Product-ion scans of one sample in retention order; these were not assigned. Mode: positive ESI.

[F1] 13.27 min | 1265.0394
(291.123, 88)  (488.875, 50)  (536.783, 94)  (571.702, 88)  (582.634, 34)  (596.768, 51)  (622.029, 141)  (643.623, 67)  (643.959, 123)  (644.007, 999)  (645.004, 66)  (645.772, 43)  (646.021, 102)  (731.896, 42)  (831.484, 54)  (842.436, 74)  (887.674, 86)  (949.887, 61)  (1010.568, 70)  (1044.797, 46)  (1073.564, 69)  (1097.711, 72)  (1104.330, 75)  (1157.384, 55)  (1200.740, 45)  (1240.612, 44)

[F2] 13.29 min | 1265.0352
(203.058, 67)  (295.772, 115)  (338.278, 89)  (543.630, 87)  (552.622, 64)  (560.061, 58)  (612.741, 84)  (622.014, 122)  (630.769, 113)  (644.008, 999)  (644.137, 81)  (645.018, 352)  (646.010, 45)  (743.733, 59)  (773.959, 62)  (813.020, 43)  (815.914, 88)  (835.153, 58)  (884.904, 63)  (923.645, 93)  (983.743, 40)  (1085.672, 78)  (1099.816, 65)  (1156.474, 74)  (1204.380, 44)

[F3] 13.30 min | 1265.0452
(430.861, 49)  (470.030, 70)  (524.091, 42)  (539.743, 62)  (552.679, 63)  (562.441, 39)  (583.778, 62)  (586.666, 80)  (599.076, 93)  (622.037, 160)  (622.643, 84)  (623.025, 102)  (638.647, 42)  (643.791, 68)  (644.011, 999)  (645.026, 127)  (645.793, 40)  (646.028, 72)  (646.092, 46)  (694.663, 33)  (747.577, 73)  (802.115, 73)  (991.210, 79)  (1086.539, 111)  (1102.356, 54)  (1131.334, 42)  (1221.951, 46)

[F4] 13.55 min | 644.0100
(186.966, 83)  (246.923, 85)  (264.919, 58)  (269.938, 56)  (322.027, 48)  (322.772, 61)  (329.955, 61)  (373.967, 141)  (402.838, 60)  (444.830, 140)  (494.771, 68)  (517.997, 49)  (518.719, 60)  (538.009, 61)  (560.443, 48)  (562.040, 85)  (582.011, 90)  (594.983, 84)  (599.963, 61)  (601.908, 55)  (602.028, 614)  (603.006, 105)  (604.016, 78)  (622.019, 57)  (628.286, 41)  (637.987, 72)  (639.975, 67)  (644.016, 999)

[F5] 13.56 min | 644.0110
(146.993, 54)  (279.985, 211)  (299.736, 66)  (309.951, 100)  (326.918, 114)  (335.950, 168)  (341.172, 99)  (385.952, 150)  (482.271, 121)  (508.848, 134)  (518.023, 88)  (527.255, 97)  (537.997, 85)  (540.003, 192)  (556.670, 110)  (562.008, 153)  (580.036, 76)  (582.010, 56)  (597.967, 112)  (602.015, 630)  (602.097, 102)  (603.018, 270)  (637.965, 104)  (638.149, 153)  (644.013, 999)

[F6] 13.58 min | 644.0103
(238.949, 96)  (270.914, 99)  (292.985, 130)  (352.125, 81)  (353.246, 58)  (355.122, 40)  (405.918, 54)  (434.754, 78)  (443.541, 93)  (480.039, 93)  (510.931, 84)  (518.004, 61)  (538.308, 46)  (540.031, 87)  (562.038, 109)  (579.953, 88)  (602.018, 235)  (604.029, 99)  (619.949, 52)  (622.055, 64)  (631.493, 94)  (644.011, 999)

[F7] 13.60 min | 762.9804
(141.030, 110)  (203.006, 97)  (386.005, 130)  (414.002, 109)  (451.341, 103)  (497.010, 83)  (522.009, 80)  (540.046, 117)  (540.922, 112)  (582.056, 94)  (602.008, 201)  (602.063, 77)  (603.013, 91)  (604.041, 113)  (622.025, 97)  (676.995, 115)  (677.961, 999)  (678.970, 87)  (686.028, 75)  (695.967, 148)  (701.977, 94)  (705.947, 109)  (706.987, 101)  (715.936, 112)  (721.964, 621)  (722.951, 102)  (723.004, 90)  (739.971, 97)

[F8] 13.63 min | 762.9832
(140.068, 229)  (208.011, 191)  (231.130, 125)  (290.002, 217)  (290.933, 157)  (297.809, 205)  (383.877, 123)  (505.902, 165)  (507.929, 141)  (532.773, 145)  (540.002, 595)  (560.549, 147)  (582.013, 173)  (602.046, 298)  (622.032, 340)  (625.994, 149)  (633.953, 125)  (677.956, 999)  (680.530, 119)  (695.962, 540)  (705.977, 119)  (709.002, 127)  (721.934, 683)  (722.937, 197)  (722.992, 119)  (724.002, 187)  (739.954, 151)  (740.968, 322)

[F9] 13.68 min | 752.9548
(132.098, 142)  (145.923, 103)  (435.977, 136)  (444.884, 140)  (451.206, 147)  (486.915, 118)  (509.913, 167)  (519.992, 204)  (539.978, 124)  (548.924, 101)  (549.990, 107)  (588.583, 182)  (602.013, 685)  (622.025, 256)  (631.962, 116)  (651.883, 124)  (663.030, 109)  (669.903, 128)  (678.029, 157)  (691.918, 225)  (692.904, 126)  (695.091, 210)  (695.973, 130)  (705.985, 999)  (706.984, 130)  (707.177, 101)  (711.898, 206)  (730.940, 105)

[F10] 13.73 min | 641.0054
(310.985, 146)  (355.022, 51)  (386.890, 106)  (393.943, 62)  (393.988, 73)  (394.744, 85)  (409.227, 78)  (458.001, 56)  (476.005, 93)  (515.955, 33)  (520.521, 32)  (562.032, 32)  (581.989, 97)  (583.043, 56)  (592.169, 51)  (600.004, 45)  (602.023, 999)  (602.106, 75)  (603.035, 201)  (603.075, 72)  (612.594, 32)  (621.975, 64)  (622.026, 71)  (629.536, 56)

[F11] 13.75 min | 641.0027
(290.008, 61)  (305.874, 63)  (307.950, 81)  (314.210, 67)  (434.376, 104)  (437.918, 77)  (455.977, 163)  (459.975, 102)  (475.993, 53)  (490.814, 86)  (502.013, 42)  (517.034, 110)  (540.009, 102)  (582.018, 111)  (597.868, 64)  (599.951, 128)  (602.021, 999)  (603.031, 93)  (603.983, 50)  (620.008, 76)  (624.026, 91)  (635.790, 47)  (637.974, 98)  (638.036, 81)  (641.000, 110)

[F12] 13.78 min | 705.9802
(266.925, 169)  (357.146, 123)  (416.831, 96)  (496.870, 153)  (517.958, 107)  (577.819, 188)  (582.192, 132)  (600.744, 94)  (601.960, 77)  (602.022, 552)  (622.026, 146)  (643.940, 75)  (644.017, 585)  (645.016, 148)  (646.025, 155)  (665.976, 144)  (685.992, 232)  (705.975, 999)

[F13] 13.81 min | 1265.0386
(249.107, 75)  (453.736, 79)  (524.909, 42)  (568.698, 42)  (570.828, 78)  (622.026, 68)  (623.017, 49)  (644.015, 999)  (645.020, 159)  (646.425, 37)  (646.836, 127)  (695.942, 61)  (837.500, 65)  (869.630, 46)  (1126.303, 53)  (1171.460, 61)  (1193.038, 42)

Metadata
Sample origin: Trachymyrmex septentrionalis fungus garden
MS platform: maXis
Preparation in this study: Fungus gardens extracted with dichloromethane:methanol 2:1; UltiMate 3000 UPLC, Kinetex C18 1.7 um 50x2.1 mm column, maXis Q-TOF, ESI positive.
Sample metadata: method: reverse phase C18, ESI positive, maXis Q-TOF; material: fungus garden; extract: dichloromethane-methanol 2:1; latitude and longitude as deposited: 34.92 N, 79.35 W
Title: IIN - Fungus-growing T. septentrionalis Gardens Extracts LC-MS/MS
